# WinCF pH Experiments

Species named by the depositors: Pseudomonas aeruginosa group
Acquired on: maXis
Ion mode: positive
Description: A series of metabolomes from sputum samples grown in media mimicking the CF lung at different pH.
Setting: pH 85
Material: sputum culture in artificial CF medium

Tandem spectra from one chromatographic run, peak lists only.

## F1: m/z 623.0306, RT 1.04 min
(73.955,28) / (125.988,15) / (211.065,12) / (212.915,16) / (232.855,17) / (248.926,15) / (272.934,16) / (273.177,11) / (289.943,22) / (290.932,16) / (331.949,15) / (333.958,15) / (342.884,11) / (348.895,17) / (349.798,23) / (352.002,13) / (413.276,12) / (415.969,14) / (417.209,15) / (437.174,19) / (453.242,12) / (455.976,12) / (511.956,13) / (519.191,15) / (519.504,15) / (540.001,48) / (541.010,23) / (547.057,15) / (558.019,12) / (570.323,19) / (620.152,18) / (620.582,11) / (620.716,21) / (620.888,18) / (621.301,13) / (623.032,100)

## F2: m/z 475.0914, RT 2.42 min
(98.068,11) / (112.049,8) / (118.080,7) / (126.071,8) / (127.052,13) / (129.140,8) / (136.061,100) / (137.065,11) / (142.062,8) / (155.043,10) / (171.079,12) / (174.132,10) / (216.088,16) / (227.097,10) / (238.175,7) / (256.179,9) / (272.225,11) / (284.160,19) / (289.814,11) / (301.140,9) / (324.230,7) / (324.949,7) / (330.166,11) / (336.003,11) / (345.041,9) / (356.199,7) / (363.215,10) / (372.046,8) / (378.194,8) / (385.219,9) / (386.695,10) / (408.143,8) / (412.262,11) / (417.201,9) / (426.234,11) / (430.232,14)

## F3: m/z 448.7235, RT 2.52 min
(101.077,14) / (112.055,13) / (126.071,16) / (129.098,26) / (136.062,14) / (137.059,16) / (147.107,13) / (152.057,100) / (153.053,13) / (159.077,30) / (172.081,21) / (173.092,14) / (177.998,15) / (182.952,13) / (186.120,30) / (187.078,13) / (187.110,14) / (192.078,15) / (199.066,13) / (225.062,17) / (265.702,17) / (268.092,13) / (273.144,15) / (278.214,15) / (284.127,14) / (305.047,15) / (327.168,13) / (344.188,16) / (345.052,22) / (351.924,15) / (358.243,14) / (368.180,15) / (391.086,18) / (395.042,13) / (398.182,15) / (444.235,13)

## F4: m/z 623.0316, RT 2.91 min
(152.057,26) / (156.088,26) / (175.069,27) / (183.159,30) / (186.163,26) / (187.069,34) / (217.059,29) / (248.143,31) / (249.162,30) / (263.969,27) / (268.021,26) / (288.121,32) / (292.929,25) / (335.916,27) / (339.166,33) / (353.948,26) / (379.088,27) / (381.169,24) / (383.151,28) / (393.968,29) / (415.966,34) / (417.713,37) / (428.149,29) / (435.132,38) / (437.158,25) / (454.224,26) / (455.990,27) / (465.542,27) / (469.207,32) / (540.004,64) / (541.003,27) / (546.742,35) / (552.301,25) / (553.268,27) / (620.296,27) / (623.039,100)

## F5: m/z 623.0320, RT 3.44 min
(120.082,18) / (165.962,20) / (175.032,30) / (185.092,17) / (187.121,19) / (200.105,16) / (216.117,17) / (226.134,15) / (268.157,18) / (281.993,19) / (286.174,16) / (291.949,21) / (292.922,14) / (297.087,18) / (308.159,17) / (311.160,14) / (314.197,21) / (320.123,20) / (350.910,17) / (384.030,17) / (405.197,15) / (415.958,18) / (457.130,15) / (467.048,15) / (470.215,18) / (476.017,22) / (480.190,17) / (490.071,15) / (527.280,18) / (535.049,19) / (540.002,57) / (540.995,18) / (558.018,28) / (603.928,19) / (620.780,19) / (623.031,100)

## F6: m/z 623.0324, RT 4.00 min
(129.102,26) / (135.004,27) / (175.119,22) / (188.106,29) / (225.106,25) / (252.160,27) / (277.140,30) / (300.940,35) / (309.171,30) / (309.948,32) / (310.946,33) / (327.192,23) / (349.965,32) / (363.127,30) / (371.187,30) / (372.187,22) / (372.950,28) / (375.369,22) / (415.961,23) / (442.957,25) / (455.987,25) / (480.272,23) / (489.288,29) / (489.996,27) / (503.124,25) / (522.066,23) / (540.005,63) / (556.896,27) / (558.011,38) / (561.248,23) / (587.240,32) / (596.860,22) / (607.957,30) / (620.032,29) / (621.176,21) / (623.027,100)

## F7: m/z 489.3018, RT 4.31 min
(120.056,42) / (133.034,30) / (133.082,42) / (176.112,37) / (180.981,51) / (189.051,35) / (189.097,39) / (195.137,34) / (199.144,37) / (201.003,33) / (207.170,35) / (215.125,36) / (228.021,44) / (231.063,42) / (267.988,42) / (275.091,43) / (276.968,44) / (294.994,31) / (311.058,50) / (321.194,42) / (331.207,31) / (334.958,32) / (342.237,32) / (351.190,34) / (377.220,34) / (403.099,45) / (405.097,40) / (409.136,37) / (413.262,31) / (414.319,30) / (428.959,32) / (447.652,41) / (469.323,49) / (470.291,42) / (487.246,32) / (489.305,100)

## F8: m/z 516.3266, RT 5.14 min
(77.952,12) / (85.869,10) / (162.014,10) / (163.043,11) / (164.929,9) / (171.138,11) / (177.039,8) / (184.070,28) / (211.152,11) / (233.085,9) / (238.954,10) / (239.096,10) / (245.030,9) / (276.241,8) / (281.029,11) / (316.109,9) / (323.056,11) / (331.985,9) / (336.174,9) / (339.136,9) / (339.224,8) / (341.013,8) / (348.186,10) / (354.951,8) / (364.975,10) / (399.158,9) / (409.172,11) / (411.156,8) / (420.047,11) / (434.199,9) / (437.207,11) / (440.413,8) / (455.186,10) / (458.155,9) / (487.544,12) / (516.328,100)

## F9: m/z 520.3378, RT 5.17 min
(62.003,15) / (71.966,17) / (124.995,12) / (131.115,12) / (133.975,13) / (136.063,12) / (176.064,13) / (179.137,11) / (184.072,100) / (184.101,12) / (185.075,20) / (195.000,11) / (208.985,13) / (224.966,13) / (242.922,12) / (263.022,12) / (263.232,16) / (289.137,12) / (295.010,13) / (306.966,12) / (321.133,16) / (324.007,14) / (339.286,14) / (339.967,13) / (351.219,11) / (353.013,13) / (357.283,12) / (363.082,12) / (377.096,22) / (409.154,20) / (410.158,12) / (433.975,12) / (434.203,11) / (481.169,14) / (488.035,12) / (518.194,15)

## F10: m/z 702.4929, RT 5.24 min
(184.074,100) / (185.078,17) / (190.952,10) / (202.907,7) / (223.083,8) / (255.104,9) / (261.809,10) / (269.095,9) / (284.291,7) / (288.175,11) / (288.289,73) / (288.327,8) / (289.295,35) / (290.088,7) / (296.939,7) / (300.282,8) / (321.240,13) / (322.253,7) / (346.375,12) / (355.217,7) / (359.169,9) / (375.177,10) / (378.955,8) / (417.225,7) / (426.016,10) / (441.169,9) / (493.836,8) / (530.882,11) / (551.146,7) / (562.893,10) / (569.079,9) / (599.209,7) / (607.181,9) / (611.081,9) / (629.238,10) / (690.971,12)

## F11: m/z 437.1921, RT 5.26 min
(82.978,6) / (101.058,9) / (107.082,10) / (124.081,7) / (124.997,9) / (143.082,7) / (149.025,9) / (151.109,10) / (152.101,8) / (165.133,11) / (167.106,9) / (184.074,7) / (184.952,6) / (184.973,8) / (187.085,6) / (209.143,8) / (226.938,6) / (241.231,11) / (247.085,9) / (251.000,9) / (253.159,6) / (281.192,8) / (285.267,6) / (298.174,8) / (298.222,9) / (303.012,7) / (303.120,8) / (337.272,7) / (338.196,10) / (341.156,8) / (341.215,8) / (347.219,8) / (350.817,7) / (359.286,7) / (435.202,9) / (437.192,100)

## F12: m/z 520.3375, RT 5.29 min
(89.113,15) / (98.985,15) / (104.111,19) / (107.086,10) / (113.065,13) / (118.082,14) / (120.093,12) / (132.098,14) / (146.065,13) / (184.073,100) / (184.976,14) / (185.073,35) / (195.089,12) / (210.105,12) / (239.013,12) / (255.972,14) / (276.981,10) / (287.072,12) / (288.003,12) / (291.159,12) / (292.038,11) / (303.234,10) / (309.018,12) / (310.876,10) / (321.240,12) / (329.162,13) / (336.006,14) / (339.291,11) / (341.016,12) / (342.255,11) / (344.989,10) / (355.240,11) / (357.254,15) / (384.197,11) / (401.209,15) / (488.163,12)

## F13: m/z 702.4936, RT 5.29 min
(125.037,7) / (137.144,7) / (147.071,5) / (184.073,85) / (221.146,9) / (264.970,6) / (268.251,8) / (275.158,6) / (286.317,6) / (287.278,7) / (288.288,100) / (289.290,26) / (302.864,6) / (303.265,9) / (304.991,5) / (306.844,5) / (321.219,8) / (322.239,6) / (405.057,6) / (409.015,7) / (412.976,6) / (413.287,5) / (416.242,6) / (419.245,6) / (420.976,7) / (423.145,7) / (423.173,6) / (424.266,6) / (437.200,6) / (444.963,6) / (466.197,6) / (506.058,6) / (506.917,6) / (517.851,6) / (525.127,6) / (543.130,6)

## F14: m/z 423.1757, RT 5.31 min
(125.002,10) / (142.938,100) / (143.935,8) / (144.931,5) / (145.149,7) / (160.951,22) / (165.126,7) / (204.140,11) / (207.076,12) / (226.089,12) / (242.935,8) / (244.859,6) / (259.175,10) / (298.157,8) / (328.059,12) / (342.177,11) / (343.226,15) / (344.243,6) / (345.225,10) / (359.203,10) / (403.214,8)

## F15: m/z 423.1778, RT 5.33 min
(105.037,15) / (129.104,14) / (142.938,100) / (142.961,8) / (157.103,10) / (158.967,8) / (165.085,10) / (171.102,10) / (173.076,11) / (179.143,8) / (198.903,8) / (201.093,8) / (227.181,9) / (251.155,12) / (259.089,11) / (261.083,11) / (272.724,7) / (274.977,11) / (277.167,7) / (297.190,8) / (303.151,12) / (313.130,10) / (314.877,13) / (319.195,7) / (320.988,7) / (323.214,9) / (325.222,7) / (337.188,8) / (339.220,9) / (340.224,11) / (342.192,7) / (343.138,8) / (373.120,11) / (380.265,10) / (390.072,12) / (403.139,12)

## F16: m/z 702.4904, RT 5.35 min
(129.045,5) / (129.102,6) / (151.036,5) / (183.172,6) / (184.072,67) / (185.080,12) / (199.897,6) / (223.157,5) / (245.068,5) / (251.158,6) / (253.729,5) / (286.144,5) / (286.278,6) / (287.278,5) / (288.148,5) / (288.229,6) / (288.288,100) / (288.325,7) / (289.291,27) / (291.804,5) / (291.953,6) / (302.878,5) / (303.227,12) / (306.866,9) / (325.161,5) / (337.195,7) / (338.295,8) / (387.201,7) / (413.174,5) / (415.211,6) / (419.239,5) / (421.340,5) / (449.133,6) / (509.176,5) / (547.182,5) / (590.246,6)

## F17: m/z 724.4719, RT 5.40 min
(101.073,6) / (134.086,5) / (155.062,6) / (164.921,6) / (178.056,7) / (184.072,6) / (209.097,7) / (221.134,5) / (235.001,6) / (245.059,6) / (253.931,6) / (259.162,6) / (279.159,7) / (282.150,6) / (288.290,6) / (309.227,5) / (310.200,5) / (310.263,5) / (311.279,5) / (312.237,6) / (335.915,5) / (390.724,6) / (396.236,5) / (436.406,6) / (437.192,100) / (438.022,5) / (438.194,18) / (439.200,10) / (450.930,6) / (453.191,5) / (459.049,6) / (470.952,5) / (524.121,8) / (526.883,5) / (529.011,5) / (558.817,5)

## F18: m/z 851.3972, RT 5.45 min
(184.075,13) / (193.082,13) / (246.935,14) / (269.066,9) / (281.145,13) / (281.169,13) / (342.840,10) / (346.009,11) / (365.100,10) / (371.126,8) / (386.214,13) / (415.217,9) / (417.225,9) / (420.846,11) / (431.185,11) / (437.120,9) / (437.194,100) / (438.192,52) / (440.714,10) / (492.265,11) / (505.124,10) / (522.125,9) / (543.135,9) / (555.265,12) / (560.990,10) / (567.331,9) / (571.082,10) / (573.483,12) / (629.083,9) / (632.858,9) / (641.237,10) / (734.281,12) / (761.482,9) / (779.253,11) / (808.007,10) / (808.476,11)

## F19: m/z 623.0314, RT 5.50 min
(64.073,29) / (119.082,30) / (126.053,28) / (137.132,33) / (163.109,31) / (166.085,30) / (184.072,29) / (203.174,30) / (217.106,38) / (222.113,39) / (233.079,34) / (236.108,29) / (239.108,32) / (264.267,59) / (267.282,29) / (271.016,30) / (281.152,37) / (282.280,30) / (283.272,29) / (310.269,41) / (319.995,30) / (336.290,37) / (338.276,41) / (351.961,30) / (353.955,40) / (382.259,30) / (394.161,47) / (427.318,28) / (429.997,36) / (437.182,72) / (477.990,33) / (494.159,34) / (540.018,55) / (558.026,34) / (559.030,29) / (623.031,100)

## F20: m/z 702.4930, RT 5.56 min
(184.072,31) / (185.078,4) / (288.289,100) / (289.292,26) / (290.296,3)

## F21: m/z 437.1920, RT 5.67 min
(119.084,9) / (135.075,13) / (137.100,13) / (139.050,12) / (151.100,9) / (158.899,9) / (169.103,13) / (184.072,9) / (188.153,10) / (216.132,9) / (221.075,10) / (224.103,10) / (229.154,12) / (241.187,9) / (243.108,9) / (259.087,14) / (266.273,11) / (279.983,9) / (281.105,11) / (287.942,11) / (291.026,13) / (301.126,16) / (303.124,18) / (303.161,11) / (308.836,14) / (319.245,10) / (323.113,14) / (337.254,9) / (339.221,9) / (344.996,13) / (347.841,9) / (373.135,9) / (379.091,13) / (384.307,10) / (411.116,9) / (437.188,100)

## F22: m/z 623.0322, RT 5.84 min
(101.004,38) / (166.085,34) / (175.151,29) / (177.158,37) / (181.125,37) / (184.074,30) / (204.089,34) / (207.122,38) / (237.078,29) / (264.265,32) / (269.239,31) / (287.945,29) / (294.229,34) / (318.939,45) / (341.307,31) / (342.313,35) / (348.212,38) / (356.987,39) / (357.167,47) / (358.096,34) / (363.287,44) / (373.196,32) / (395.196,36) / (437.191,41) / (438.172,30) / (453.156,34) / (477.982,31) / (485.194,42) / (524.166,38) / (540.003,100) / (558.009,32) / (562.243,37) / (564.229,33) / (584.306,28) / (621.414,31) / (623.031,66)

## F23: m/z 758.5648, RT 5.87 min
(104.106,16) / (184.039,21) / (184.073,100) / (185.073,13) / (275.195,14) / (287.136,10) / (306.375,10) / (311.216,12) / (321.233,16) / (335.263,12) / (339.254,11) / (341.252,10) / (342.259,10) / (347.200,10) / (366.085,15) / (387.086,12) / (401.094,10) / (422.258,10) / (423.346,13) / (428.358,10) / (437.201,20) / (438.197,11) / (438.268,10) / (449.424,11) / (459.254,10) / (459.364,15) / (488.242,11) / (503.330,10) / (513.090,11) / (545.139,11) / (547.257,11) / (577.508,9) / (601.147,9) / (622.019,11) / (700.340,12) / (758.572,13)

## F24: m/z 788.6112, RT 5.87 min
(110.140,12) / (117.093,11) / (120.968,10) / (133.064,11) / (134.983,10) / (161.059,8) / (184.072,100) / (185.076,21) / (186.078,9) / (188.824,9) / (199.049,11) / (199.133,10) / (294.213,9) / (310.901,10) / (350.259,10) / (437.188,16) / (438.193,9) / (462.296,9) / (469.276,10) / (476.288,9) / (477.350,10) / (487.338,10) / (506.909,8) / (525.100,10) / (543.311,10) / (544.331,8) / (545.036,13) / (554.938,10) / (564.810,8) / (576.295,10) / (581.077,10) / (600.280,10) / (603.535,12) / (604.549,10) / (605.542,8) / (743.429,9)

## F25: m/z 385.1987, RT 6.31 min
(92.055,11) / (100.088,12) / (114.935,10) / (121.031,10) / (121.084,13) / (132.103,8) / (133.065,100) / (134.069,13) / (139.076,13) / (152.115,8) / (153.093,9) / (158.975,9) / (167.129,12) / (174.132,11) / (175.106,13) / (226.927,10) / (244.141,8) / (249.190,8) / (252.195,11) / (254.283,12) / (262.108,13) / (264.275,11) / (269.249,12) / (271.131,10) / (279.219,9) / (282.283,11) / (283.142,8) / (296.132,9) / (298.280,9) / (302.255,11) / (307.235,10) / (311.188,9) / (330.202,8) / (343.138,11) / (344.229,8) / (367.363,10)

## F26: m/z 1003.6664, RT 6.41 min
(104.111,16) / (125.009,15) / (184.074,100) / (230.048,14) / (239.099,14) / (267.052,15) / (298.226,16) / (320.215,14) / (343.009,15) / (363.219,12) / (365.229,14) / (366.313,14) / (367.242,14) / (391.333,12) / (400.096,12) / (522.355,86) / (523.355,18) / (523.594,12) / (524.362,26) / (526.274,16) / (526.308,22) / (532.336,12) / (544.337,23) / (544.517,13) / (545.337,24) / (548.513,14) / (560.298,12) / (568.354,13) / (570.365,12) / (570.831,11) / (603.577,15) / (611.042,12) / (735.069,15) / (762.921,12) / (884.821,13) / (886.318,16)

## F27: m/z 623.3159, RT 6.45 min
(151.153,21) / (152.138,19) / (155.099,25) / (184.072,46) / (184.120,19) / (195.003,22) / (207.883,22) / (242.282,17) / (264.269,22) / (265.006,36) / (278.194,24) / (282.280,19) / (283.015,75) / (283.105,17) / (313.162,17) / (321.239,28) / (322.245,32) / (323.278,22) / (334.100,22) / (335.143,19) / (341.309,24) / (343.310,20) / (345.192,17) / (357.049,27) / (367.333,19) / (378.259,16) / (443.253,100) / (477.226,16) / (477.979,28) / (483.366,18) / (495.229,17) / (497.168,18) / (526.291,17) / (540.986,24) / (559.193,17) / (623.308,32)

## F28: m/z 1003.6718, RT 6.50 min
(104.113,6) / (151.092,8) / (173.076,6) / (308.096,7) / (342.317,8) / (343.214,12) / (348.724,8) / (365.294,5) / (368.324,11) / (384.373,7) / (404.169,5) / (414.165,6) / (448.140,5) / (465.334,12) / (477.302,9) / (482.333,8) / (485.260,7) / (499.938,6) / (506.372,7) / (520.501,9) / (522.207,6) / (522.266,6) / (522.358,100) / (522.420,6) / (522.525,10) / (523.363,32) / (526.288,9) / (527.281,7) / (530.356,5) / (543.265,8) / (544.337,6) / (545.331,8) / (647.903,6) / (672.407,6) / (705.404,8) / (710.375,8)

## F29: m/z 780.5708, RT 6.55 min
(126.849,11) / (133.091,13) / (138.060,11) / (146.979,12) / (168.837,15) / (175.101,11) / (184.073,100) / (185.076,11) / (207.999,12) / (225.190,15) / (286.346,11) / (288.273,12) / (310.304,21) / (340.771,13) / (341.302,94) / (342.306,31) / (343.219,11) / (351.301,14) / (361.357,17) / (365.305,12) / (386.285,11) / (421.262,18) / (421.291,11) / (428.218,12) / (464.375,16) / (465.321,16) / (465.370,11) / (466.326,12) / (480.116,12) / (482.321,63) / (483.323,19) / (484.324,11) / (487.224,13) / (504.330,11) / (521.181,11) / (602.381,12)

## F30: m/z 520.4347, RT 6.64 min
(55.989,4) / (104.106,3) / (113.963,3) / (118.097,3) / (121.029,3) / (124.039,3) / (128.151,3) / (129.149,5) / (135.004,4) / (149.021,7) / (156.078,4) / (161.969,4) / (162.067,4) / (182.004,5) / (184.072,57) / (185.074,4) / (207.022,4) / (211.999,4) / (215.008,5) / (242.283,100) / (243.043,4) / (243.284,26) / (244.292,3) / (245.052,4) / (259.114,4) / (264.262,4) / (270.281,3) / (276.231,4) / (341.322,4) / (360.330,4) / (362.840,5) / (382.256,3) / (390.700,5) / (461.220,5) / (493.236,3) / (518.372,5)

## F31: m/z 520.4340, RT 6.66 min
(104.108,9) / (124.084,4) / (125.003,5) / (135.115,4) / (149.022,6) / (154.940,4) / (161.127,5) / (164.927,8) / (169.119,5) / (181.133,4) / (184.072,74) / (185.071,4) / (209.207,6) / (211.013,5) / (214.196,4) / (222.899,6) / (223.169,4) / (225.811,4) / (230.936,4) / (233.052,6) / (242.079,5) / (242.283,100) / (243.288,11) / (244.289,4) / (265.251,4) / (266.198,5) / (268.301,4) / (296.998,4) / (301.137,4) / (339.345,4) / (369.221,5) / (378.267,5) / (381.301,4) / (404.245,4) / (478.332,5) / (487.408,5)

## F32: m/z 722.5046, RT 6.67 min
(66.924,13) / (127.147,12) / (129.068,13) / (131.070,23) / (133.085,71) / (134.091,21) / (145.885,13) / (155.009,13) / (165.089,19) / (177.110,52) / (184.072,100) / (191.106,15) / (219.126,25) / (221.135,15) / (221.187,12) / (237.148,14) / (247.205,40) / (268.156,13) / (273.220,18) / (279.155,13) / (291.230,57) / (317.242,12) / (323.190,13) / (329.213,13) / (335.257,19) / (342.307,19) / (357.010,12) / (504.366,12) / (542.270,15) / (577.532,14) / (578.523,13) / (666.481,12) / (668.521,12) / (677.029,13) / (706.478,13) / (720.584,19)

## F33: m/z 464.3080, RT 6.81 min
(95.087,15) / (121.062,15) / (123.109,16) / (125.077,14) / (133.084,36) / (145.072,17) / (149.023,14) / (164.925,17) / (167.039,18) / (169.077,16) / (171.058,16) / (201.070,16) / (216.091,17) / (218.079,18) / (234.124,19) / (294.311,100) / (295.321,23) / (300.196,15) / (305.203,16) / (313.232,17) / (313.330,23) / (322.310,27) / (326.768,20) / (328.171,16) / (332.329,14) / (335.205,14) / (341.296,19) / (362.155,21) / (371.689,16) / (374.188,16) / (381.125,16) / (392.294,16) / (417.342,17) / (422.863,14) / (437.270,16) / (464.304,73)

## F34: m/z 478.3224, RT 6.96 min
(124.997,6) / (136.075,9) / (148.117,8) / (158.054,9) / (163.183,13) / (177.122,11) / (179.117,8) / (184.072,7) / (193.079,8) / (197.127,11) / (213.164,9) / (221.155,11) / (225.996,8) / (256.154,8) / (264.272,7) / (264.987,6) / (291.203,7) / (291.230,8) / (300.100,8) / (302.826,7) / (320.226,7) / (326.948,7) / (333.330,7) / (339.279,6) / (340.235,7) / (358.157,8) / (361.316,9) / (372.214,8) / (376.360,10) / (402.238,9) / (414.210,7) / (417.144,8) / (435.327,10) / (439.355,7) / (448.262,8) / (478.321,100)

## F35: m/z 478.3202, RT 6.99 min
(101.059,4) / (120.968,4) / (139.111,6) / (140.075,4) / (141.083,4) / (150.105,4) / (165.054,4) / (172.985,6) / (177.167,5) / (193.062,4) / (210.111,5) / (222.876,4) / (225.038,4) / (256.077,4) / (280.326,4) / (283.183,5) / (305.145,5) / (318.940,4) / (323.271,4) / (329.195,4) / (339.288,4) / (343.308,5) / (354.236,4) / (355.150,5) / (392.227,4) / (423.366,5) / (426.817,4) / (434.255,5) / (439.372,4) / (444.289,5) / (451.293,5) / (454.716,5) / (455.751,4) / (472.870,5) / (476.208,4) / (478.320,100)

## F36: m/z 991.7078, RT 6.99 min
(104.109,16) / (270.310,13) / (292.103,13) / (308.100,11) / (321.251,12) / (344.218,11) / (356.387,12) / (376.136,11) / (381.138,16) / (389.264,15) / (450.327,11) / (484.906,12) / (485.335,13) / (505.344,16) / (520.503,11) / (522.667,13) / (523.985,13) / (524.054,13) / (524.295,14) / (524.370,100) / (524.472,16) / (525.376,40) / (525.593,15) / (526.290,17) / (526.380,15) / (527.408,13) / (546.346,45) / (547.359,25) / (548.406,21) / (634.210,14) / (657.563,11) / (672.428,12) / (725.574,11) / (763.283,14) / (770.572,13) / (844.580,15)

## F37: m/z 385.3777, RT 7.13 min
(92.024,10) / (102.094,11) / (109.099,9) / (114.103,10) / (124.997,10) / (135.013,10) / (136.122,9) / (145.098,16) / (148.112,11) / (149.091,11) / (159.077,11) / (163.010,12) / (170.095,11) / (170.123,10) / (176.062,9) / (184.073,15) / (184.169,11) / (214.979,12) / (241.098,9) / (246.093,9) / (261.002,9) / (284.841,10) / (287.066,12) / (289.100,9) / (295.311,9) / (296.297,18) / (301.175,14) / (303.154,12) / (309.164,9) / (320.333,10) / (324.325,100) / (325.333,36) / (330.332,10) / (334.267,9) / (354.258,11) / (369.378,10)

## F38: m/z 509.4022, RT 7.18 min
(104.108,85) / (114.107,15) / (125.000,19) / (125.060,21) / (129.077,17) / (133.084,17) / (138.053,15) / (153.063,15) / (184.072,50) / (185.076,20) / (199.038,15) / (221.110,14) / (254.279,15) / (258.276,20) / (270.315,23) / (271.314,15) / (282.311,18) / (283.169,18) / (297.306,14) / (313.309,17) / (322.264,14) / (326.926,15) / (337.202,16) / (358.201,15) / (359.361,17) / (369.338,100) / (370.340,35) / (370.379,17) / (379.335,14) / (384.283,17) / (396.311,16) / (438.126,23) / (449.327,17) / (457.147,15) / (472.286,16) / (492.556,17)

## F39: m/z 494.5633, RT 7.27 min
(71.008,13) / (95.081,10) / (107.049,10) / (121.068,10) / (123.126,11) / (124.999,9) / (149.020,14) / (159.122,12) / (184.073,25) / (195.053,10) / (195.121,10) / (196.126,12) / (209.031,18) / (254.108,12) / (259.312,10) / (261.161,12) / (270.316,10) / (271.330,9) / (283.169,9) / (295.260,10) / (299.263,10) / (317.170,11) / (321.322,13) / (333.246,9) / (333.275,10) / (335.948,9) / (363.170,10) / (365.179,15) / (373.054,9) / (386.269,11) / (421.262,11) / (428.316,10) / (474.443,11) / (492.220,13) / (492.330,11) / (494.562,100)

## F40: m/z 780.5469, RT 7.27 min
(104.110,6) / (124.999,5) / (137.948,6) / (141.075,5) / (142.948,5) / (146.981,5) / (148.099,6) / (168.099,6) / (184.072,100) / (185.075,14) / (186.070,5) / (189.171,9) / (200.147,6) / (204.089,6) / (211.238,6) / (240.120,5) / (251.111,6) / (270.323,6) / (299.276,5) / (305.279,5) / (340.293,5) / (341.325,8) / (357.911,6) / (386.270,8) / (389.298,10) / (390.288,5) / (392.289,5) / (395.971,6) / (429.992,6) / (574.764,7) / (582.385,5) / (593.296,6) / (597.513,5) / (722.531,5) / (723.477,7) / (780.556,7)
